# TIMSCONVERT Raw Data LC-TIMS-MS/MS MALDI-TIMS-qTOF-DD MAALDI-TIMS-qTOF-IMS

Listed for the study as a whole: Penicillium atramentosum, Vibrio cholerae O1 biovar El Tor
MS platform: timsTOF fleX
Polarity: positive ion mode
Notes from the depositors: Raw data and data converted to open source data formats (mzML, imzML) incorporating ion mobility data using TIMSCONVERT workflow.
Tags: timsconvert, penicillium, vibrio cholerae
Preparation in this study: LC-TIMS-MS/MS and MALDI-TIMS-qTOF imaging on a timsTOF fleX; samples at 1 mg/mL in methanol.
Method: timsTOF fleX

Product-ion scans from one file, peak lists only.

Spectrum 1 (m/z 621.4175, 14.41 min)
       m/z  intensity
---------------------
   621.420        100
   619.448         24
   145.064         13
   121.068         11
   619.440         11
   133.089          8
   619.425          7
   603.420          7
   559.388          6
   604.406          5
   538.151          4
   424.884          3
   543.402          1

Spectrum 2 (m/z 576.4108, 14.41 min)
       m/z  intensity
---------------------
   576.416        100
   576.405         34
   226.951         27
   165.092         22
   199.952         16
   471.332         15
   439.155         15
   559.376         15
   373.222         14
   559.391         13
   441.157         12
   560.394         12
   277.214         11
   425.138         11

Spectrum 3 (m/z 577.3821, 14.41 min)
       m/z  intensity
---------------------
    99.095        100
   577.381         83
   577.388         74
   324.057         48
   453.170         43
   559.384         38

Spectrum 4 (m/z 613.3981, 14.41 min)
       m/z  intensity
---------------------
   611.424        100
   607.036         87
   611.381         79
   613.402         65
   416.783         63
   101.099         61
   474.680         61
   111.124         59
   373.280         59
    97.066         54
   109.101         53
   611.728         53
   252.837         52
   270.223         51

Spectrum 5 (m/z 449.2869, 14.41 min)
       m/z  intensity
---------------------
   449.290        100
   449.293         79
   449.286         46
   108.084         10
   115.079          8
   161.129          8
   186.088          8
   387.217          7
    98.036          7
   418.827          7
   335.119          5
   383.398          5
   162.037          4
   331.098          3

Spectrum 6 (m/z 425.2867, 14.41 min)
       m/z  intensity
---------------------
   425.288        100
   409.319         20
   273.146         18
   425.291         12

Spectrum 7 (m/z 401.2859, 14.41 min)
       m/z  intensity
---------------------
   401.289        100
   401.286         27
   199.075         12
   130.159          8
    98.988          7
   102.100          7
   299.168          6
   301.169          5
   147.105          4

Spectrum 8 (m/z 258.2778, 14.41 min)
       m/z  intensity
---------------------
   258.281        100
   258.279         40
   143.165         30
   258.276         25
   240.273         24

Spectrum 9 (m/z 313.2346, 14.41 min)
       m/z  intensity
---------------------
   313.239        100
   313.236         90
   313.233         20
   119.088          6
   271.136          5

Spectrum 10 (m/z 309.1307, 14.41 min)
       m/z  intensity
---------------------
   309.133        100
   309.130         26
   133.103         23

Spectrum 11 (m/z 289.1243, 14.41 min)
       m/z  intensity
---------------------
   289.127        100
   259.115         46
   247.061         37

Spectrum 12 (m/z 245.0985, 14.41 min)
       m/z  intensity
---------------------
   245.103        100
   245.100         94
   245.140         32
   245.098         31
   245.093         30
   245.143         23

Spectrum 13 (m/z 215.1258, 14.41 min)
       m/z  intensity
---------------------
   215.128        100
   215.125         58
   215.123         17
    99.065         15

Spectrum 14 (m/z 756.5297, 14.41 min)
       m/z  intensity
---------------------
   732.491        100
   736.835         88
   756.529         76
   756.534         72
   756.538         65
   474.945         64
   736.457         64
   326.325         58
   736.826         55
   736.487         53
   752.852         47
   754.557         46
   117.091         44
   754.566         44

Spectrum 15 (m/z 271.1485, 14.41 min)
       m/z  intensity
---------------------
   213.014        100
   135.006         74
   271.151         55

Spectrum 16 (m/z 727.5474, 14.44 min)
       m/z  intensity
---------------------
   727.551        100
   727.556         42
   727.547         33
   727.543         27
   725.498         20
   685.435         18
   127.114         18
   685.431         18
   686.441         17
   685.439         16
   661.523         16
   686.445         15
   686.429         14
   527.358         13

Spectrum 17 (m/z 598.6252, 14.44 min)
       m/z  intensity
---------------------
   598.632        100
   598.485          4
   598.724          1

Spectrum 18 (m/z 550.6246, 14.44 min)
       m/z  intensity
---------------------
   550.632        100
   550.624         43
   296.335          9

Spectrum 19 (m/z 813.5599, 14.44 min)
       m/z  intensity
---------------------
   103.076        100
   813.566         56
   427.941         51
   791.185         46
   811.760         45
   811.580         44
   774.508         34
   765.846         33
   791.208         33
   365.780         32
   127.148         32
   790.177         29
   811.202         29
   111.119         27

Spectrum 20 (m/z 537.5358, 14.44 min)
       m/z  intensity
---------------------
   537.539        100
   283.306         16
   299.310         12
   282.281         11
   300.309          8
   281.294          7
   519.520          5
   283.288          4

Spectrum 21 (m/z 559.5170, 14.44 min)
       m/z  intensity
---------------------
   559.518        100
   559.522         50
   559.515         22
   102.130          2

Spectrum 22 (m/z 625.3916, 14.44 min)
       m/z  intensity
---------------------
   625.398        100
   623.435         25
   311.170          9
   611.416          4

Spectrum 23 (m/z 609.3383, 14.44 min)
       m/z  intensity
---------------------
   609.343        100
   609.339         23
   155.067          1

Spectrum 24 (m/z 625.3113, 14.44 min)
       m/z  intensity
---------------------
   625.311        100
   625.315         56
   625.319         46
   625.307         14
   558.682          6
   115.077          6
   623.376          5
   558.192          5
   444.049          3
   623.407          2
   421.201          2
   470.174          2
   358.269          1
   230.150          1

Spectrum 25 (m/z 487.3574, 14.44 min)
       m/z  intensity
---------------------
   487.361        100
   472.338         18
   174.108         17
   280.166         16
   177.016         13
   360.225         10

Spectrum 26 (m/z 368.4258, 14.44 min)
       m/z  intensity
---------------------
   368.426        100
   368.441         18

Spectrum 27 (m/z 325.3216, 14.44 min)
       m/z  intensity
---------------------
   325.324        100
    95.085         28
   325.318         27
   325.321         25
   282.318         18
   303.290         16
   171.151         14

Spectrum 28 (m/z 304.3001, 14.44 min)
       m/z  intensity
---------------------
   304.301        100
   212.240         23
   120.080          7

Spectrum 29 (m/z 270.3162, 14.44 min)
       m/z  intensity
---------------------
   270.319        100
   270.317         56
   186.224          2
   186.226          1
   186.222          1

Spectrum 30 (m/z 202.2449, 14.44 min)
       m/z  intensity
---------------------
   202.247        100
   117.149         81
   116.144         79
   114.126         13

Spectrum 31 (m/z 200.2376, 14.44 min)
       m/z  intensity
---------------------
   200.241        100
   200.239         74
   200.236         15
   116.146          7
   116.144          4
   116.142          1
   114.124          1
   117.149          1

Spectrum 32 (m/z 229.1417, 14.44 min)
       m/z  intensity
---------------------
   229.144        100
   229.142         42
   134.073          9
   158.100          6

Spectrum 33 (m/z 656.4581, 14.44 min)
       m/z  intensity
---------------------
   656.461        100
   642.450         70
   115.114         69
   371.280         63
   640.641         63
   214.158         57
   651.462         57
   638.419         56
   286.202         55
   656.452         52
   243.175         51
   305.214         50
   347.723         50
   393.267         47

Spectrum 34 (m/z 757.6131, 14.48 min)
       m/z  intensity
---------------------
   757.616        100
   757.621         46
   757.612         41
   155.110         37
   690.571         28
   757.608         26
   185.164         24
   690.583         24
   755.586         22
   689.546         20
   728.553         12
   421.237         11
   559.515          5

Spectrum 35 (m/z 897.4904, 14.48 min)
       m/z  intensity
---------------------
   897.503        100
   897.498         28
   897.479         27
   734.152         26
   139.059         24
   119.085         21
   895.450         20
   396.271         16
   183.091         14
   626.394          2

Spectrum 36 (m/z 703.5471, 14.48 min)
       m/z  intensity
---------------------
   703.542        100
   701.536         90
   703.555         53
   701.527         48
   701.552         43
   112.123         13
   113.136         13
   701.569         12
   293.182         11
   559.526         11
   163.151         10
   701.419         10
   637.433          9
   525.386          8

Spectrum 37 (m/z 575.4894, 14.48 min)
       m/z  intensity
---------------------
   575.495        100
   419.374          6

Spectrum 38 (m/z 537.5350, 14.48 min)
       m/z  intensity
---------------------
   537.539        100
   299.310         15
   281.302         15
   299.304         12
   282.281         11
   282.286         10
   281.297         10
   519.527          4
   282.275          3
   300.314          2
   283.304          2

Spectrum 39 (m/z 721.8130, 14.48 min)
       m/z  intensity
---------------------
   720.171        100
   720.166         93
   721.813         63
   721.821         62
   285.225         58
   721.817         57
   720.162         54
   323.900         46
   553.386         44
   719.704         42
    96.090         41
   719.501         40
   718.831         39
   272.198         36

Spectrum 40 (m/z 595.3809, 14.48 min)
       m/z  intensity
---------------------
   101.063        100
   173.119         76
   595.384         69
   595.377         69
   595.380         66
   101.060         61
   173.121         60
   595.388         53
   101.061         42
   228.138         31
   127.114         28
   211.095         28
   240.136         25
   577.468         25

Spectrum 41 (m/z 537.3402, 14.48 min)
       m/z  intensity
---------------------
   537.337        100
   537.345         94
   537.334         41
   537.341         41
   111.043         31
   153.107         18
   111.044         17
   535.369         15
   495.270         12
   535.332          9
   141.053          7
   535.380          5

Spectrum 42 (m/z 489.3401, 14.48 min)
       m/z  intensity
---------------------
   489.345        100
   372.218          5

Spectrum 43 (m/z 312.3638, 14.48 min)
       m/z  intensity
---------------------
   312.367        100
   312.370         82
   312.364         38
   312.361         28
   312.325          8

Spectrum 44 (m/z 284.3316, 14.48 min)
       m/z  intensity
---------------------
   284.331        100
   284.334         57
   284.337         55
   284.339         25
   284.326         21
   284.329         20

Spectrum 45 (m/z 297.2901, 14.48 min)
       m/z  intensity
---------------------
   297.293        100
   111.119         90
   297.287         79
    95.105         75
   181.127         75
   254.287         44
    97.102         32
   186.226         10
   254.284          9

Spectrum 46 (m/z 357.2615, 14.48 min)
       m/z  intensity
---------------------
   357.265        100
   357.259         36
   317.175          9
   119.074          8
   123.047          7

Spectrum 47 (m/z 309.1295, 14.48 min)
       m/z  intensity
---------------------
   309.133        100
   309.130         16
   207.101          9
   168.113          9
   254.075          9
   292.168          8

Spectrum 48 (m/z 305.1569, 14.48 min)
       m/z  intensity
---------------------
   305.159        100
    96.990          6
   170.967          5

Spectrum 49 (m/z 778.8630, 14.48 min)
       m/z  intensity
---------------------
   115.113        100
   117.093         95
   101.096         52
    99.081         42
   173.158         32
   157.126         28
   231.197         27

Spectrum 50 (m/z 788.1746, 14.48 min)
       m/z  intensity
---------------------
   786.055        100
   785.550         65
   786.556         55
   780.182          2
   173.158          1
   784.864          1
   766.179          1
   786.015          1
   785.515          1
   765.851          1

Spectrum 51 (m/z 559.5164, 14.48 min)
       m/z  intensity
---------------------
   559.522        100
   559.518         72
   559.552          3
   559.548          2

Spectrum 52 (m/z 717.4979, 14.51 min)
       m/z  intensity
---------------------
   715.594        100
   489.303         70
    95.085         69
   715.547         62
   169.164         61
   109.100         50
   220.034         46
   647.563         26
   715.636         24
   200.243         12

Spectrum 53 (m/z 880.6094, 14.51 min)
       m/z  intensity
---------------------
   880.616        100
   880.621         64
   880.607         59
   878.643         32
   131.105         29
   878.146         27
   880.602         23
   880.611         22
   878.137         21
   880.597         21
   131.109         19
   164.119         18
   862.909         18
   834.218         16

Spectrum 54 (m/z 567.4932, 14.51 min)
       m/z  intensity
---------------------
   567.497        100
   133.089          8
   317.229          4
   311.304          3

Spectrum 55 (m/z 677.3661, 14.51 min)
       m/z  intensity
---------------------
   677.371        100
   609.335         48
   677.363         37
   115.111         29
   675.143         22
   199.098         19
   359.763         17
   675.451         14
   610.349         12
   169.088         12
   185.080         10
   590.321         10
   622.421          8
   675.493          3

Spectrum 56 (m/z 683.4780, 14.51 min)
       m/z  intensity
---------------------
   683.476        100
   683.484         87
   683.488         48
   681.506         34
   117.093         28
   656.226         23
   197.149         22
   664.693         22
   305.211         21
   681.457         20
   665.431         20
   649.426         20
   673.449         19
   681.515         19

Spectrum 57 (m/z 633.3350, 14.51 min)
       m/z  intensity
---------------------
   633.334        100
   633.342         95
   633.338         36
    95.087         19
   156.082         18
   430.154         14
   139.078         14
   127.041         14
   631.435         13
   563.372         12
   548.235          8
   479.208          6
   631.423          6

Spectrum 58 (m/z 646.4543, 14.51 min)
       m/z  intensity
---------------------
   267.179        100
   646.454         96
   644.101         80
   644.667         69
   627.636         48
   186.127         47
   442.290         47
   267.182         44
   364.916         43
   273.195         43
   644.438         43
   644.454         41
   644.442         40
   641.121         40

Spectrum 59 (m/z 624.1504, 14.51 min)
       m/z  intensity
---------------------
   622.059        100
   214.155         95
   301.723         94
   305.211         81
   457.060         79
   101.099         68
   435.252         63
   233.178         62
   203.071         61
   484.355         58
   405.170         54
   470.280         52
   107.970         48
   612.358         43

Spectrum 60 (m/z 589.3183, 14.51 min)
       m/z  intensity
---------------------
   589.315        100
   589.319         50
   589.323         44
   589.311         30
   149.059         26
   111.044         25
   172.068         19
   112.052         18
   155.080         12
   410.262         10

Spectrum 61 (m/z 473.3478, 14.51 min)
       m/z  intensity
---------------------
   473.348        100
   338.137         36
   473.352         32
   275.126         26
   399.259         26
   473.342         20
   458.321          6

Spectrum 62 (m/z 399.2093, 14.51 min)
       m/z  intensity
---------------------
   399.212        100
   271.159         69
   146.097         52
   357.145         49
   130.161         46

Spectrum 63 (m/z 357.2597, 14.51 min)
       m/z  intensity
---------------------
   357.262        100
   357.256         23
   119.071          7
   291.180          6
   315.127          5
   294.127          3

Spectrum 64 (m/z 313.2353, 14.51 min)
       m/z  intensity
---------------------
   313.236        100
   313.239         24
   196.125          4

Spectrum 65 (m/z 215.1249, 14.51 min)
       m/z  intensity
---------------------
   215.128        100
   215.125         27
   114.049         12
   176.119         11

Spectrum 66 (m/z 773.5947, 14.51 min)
       m/z  intensity
---------------------
   118.125        100
   704.557         89
   773.593         89
   107.960         81
   205.123         70
   575.499         70
   773.598         68
   107.969         66
   113.115         66
   738.659         62
   106.956         60
   703.542         59
   102.129         58
   689.570         56

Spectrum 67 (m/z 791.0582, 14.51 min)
       m/z  intensity
---------------------
   786.055        100
   785.555         83
   786.556         72
   787.061         22
   787.052         18
   784.076         14
   783.081         11
   787.562          9
   787.070          8
   791.065          8
   173.158          8
   765.842          8
   783.585          8
   783.059          7

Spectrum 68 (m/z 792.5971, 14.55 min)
       m/z  intensity
---------------------
   130.161        100
   130.163         43
   130.159         24
   128.146         12
   131.169          5
   129.119          5
   792.595          4
   792.604          4
   131.163          4
   790.572          4
   792.608          3
   128.144          3
   790.492          3
   130.089          3

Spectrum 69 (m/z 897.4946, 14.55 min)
       m/z  intensity
---------------------
   897.498        100
   897.503         66
   897.489         41
    99.082         37
   897.494         31
   145.124         28
   897.508         27
   895.606         26
   117.093         22
   100.125         21
   895.615         17
   895.620         17
   895.625         16
   257.132         15

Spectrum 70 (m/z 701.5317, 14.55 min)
       m/z  intensity
---------------------
   701.536        100
   701.532         52
   701.540         19
   699.524          7
   321.229          7
   150.138          7
   151.152          7
   155.108          6
   269.219          6
   141.128          5
   699.603          5
   153.142          4
   319.230          4
   665.545          3

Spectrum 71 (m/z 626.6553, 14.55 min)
       m/z  intensity
---------------------
   626.659        100
   626.663         26
   534.594          4
   296.332          4

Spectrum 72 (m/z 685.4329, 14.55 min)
       m/z  intensity
---------------------
   685.439        100
   559.522         10
   413.331          8
   560.521          3

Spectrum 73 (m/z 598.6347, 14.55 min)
       m/z  intensity
---------------------
   598.628        100
   268.312          5
   538.547          4
   596.654          3

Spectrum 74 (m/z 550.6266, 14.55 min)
       m/z  intensity
---------------------
   550.628        100
   546.283          6
   297.342          5

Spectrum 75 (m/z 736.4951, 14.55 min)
       m/z  intensity
---------------------
   736.496        100
   173.156         22
   115.116         21
    99.081         18
   734.846         16
   115.113         15
   734.512         15
   105.072         15
   129.092         14
   734.242         13
   331.236         12
   734.837         12
   485.082         12
   470.791         12

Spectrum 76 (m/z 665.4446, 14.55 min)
       m/z  intensity
---------------------
   665.451        100
   145.124         26
   647.455         21
   164.922         20
   649.499         18
   665.439         17
   145.123         14
   433.369         14
   581.374         12
   529.225         10
   133.092          7
   663.467          3

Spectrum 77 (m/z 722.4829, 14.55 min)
       m/z  intensity
---------------------
   720.166        100
   720.506        100
   720.489         58
   722.488         56
   708.455         31
   702.792         30
   103.078         29
    97.101         25

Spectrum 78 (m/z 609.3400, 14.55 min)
       m/z  intensity
---------------------
   609.343        100
   483.180          2
   607.363          1
   287.168          1

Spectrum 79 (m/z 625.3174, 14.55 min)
       m/z  intensity
---------------------
   625.315        100
   625.319         49
   625.311         29
   623.601          7
   468.954          6
   235.161          5
   588.146          4
   623.332          4
   623.388          4
   623.415          4
   481.365          4
   623.356          4
   505.312          2
   623.376          1

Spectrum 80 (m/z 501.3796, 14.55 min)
       m/z  intensity
---------------------
   501.380        100
   501.377         83
   102.129         42
   102.092         33
   155.073         31
   121.069         28
   361.137          7

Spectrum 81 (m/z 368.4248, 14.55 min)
       m/z  intensity
---------------------
   368.429        100
   368.426         77
   368.423         22
   368.420         16
   199.191          6
   215.216          1

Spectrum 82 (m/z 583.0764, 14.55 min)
       m/z  intensity
---------------------
   581.401        100
   581.062         98
   581.428         95
    99.081         93
   581.073         83
   261.182         78
   580.396         74
    99.085         68
   307.740         68
   216.170         65
   321.028         65
   206.140         63
   580.635         62
   580.331         57

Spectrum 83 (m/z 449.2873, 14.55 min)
       m/z  intensity
---------------------
   449.293        100
   111.041          9
    95.048          8
   381.168          6
   243.125          6
   416.241          5

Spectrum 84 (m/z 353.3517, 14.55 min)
       m/z  intensity
---------------------
   353.357        100
   353.354         79
   353.351         20
   267.280         18
   353.348         17
   337.329         16
   311.354         15
   310.351         12
   311.201         12

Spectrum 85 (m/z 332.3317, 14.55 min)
       m/z  intensity
---------------------
   332.333        100
   332.336         89
   119.087          4
   119.088          3
   240.273          3
   212.240          3
   120.092          3
   240.270          3
   212.236          2

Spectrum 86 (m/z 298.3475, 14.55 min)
       m/z  intensity
---------------------
   298.351        100
   298.348         60
   298.345         33
   186.226          6
   200.243          4
   111.118          4
   254.284          3
   186.222          3
   237.252          2
   187.224          2
   271.281          2
    97.102          2
   114.130          2
   187.232          2

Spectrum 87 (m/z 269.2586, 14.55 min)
       m/z  intensity
---------------------
   186.224        100
   100.115         21
   102.130         20
   184.211         12
   114.130         11
   187.228          7
   269.260          7
   100.112          6
   150.138          6
   128.146          5
   226.257          5
   188.042          4
   227.261          3
   100.106          3

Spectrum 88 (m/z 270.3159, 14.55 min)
       m/z  intensity
---------------------
   270.319        100
   270.317         40
   186.224          2
   186.226          1

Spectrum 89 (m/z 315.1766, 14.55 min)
       m/z  intensity
---------------------
   315.180        100
   315.175         58
   241.072         40
   256.011         22

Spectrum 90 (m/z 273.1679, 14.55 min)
       m/z  intensity
---------------------
   273.169        100
   273.172         96
   273.166         37
   215.093         14
   145.046          8
   240.150          8

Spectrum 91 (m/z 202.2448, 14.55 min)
       m/z  intensity
---------------------
   202.247        100
   117.148         62
   116.146         17
   115.133          3
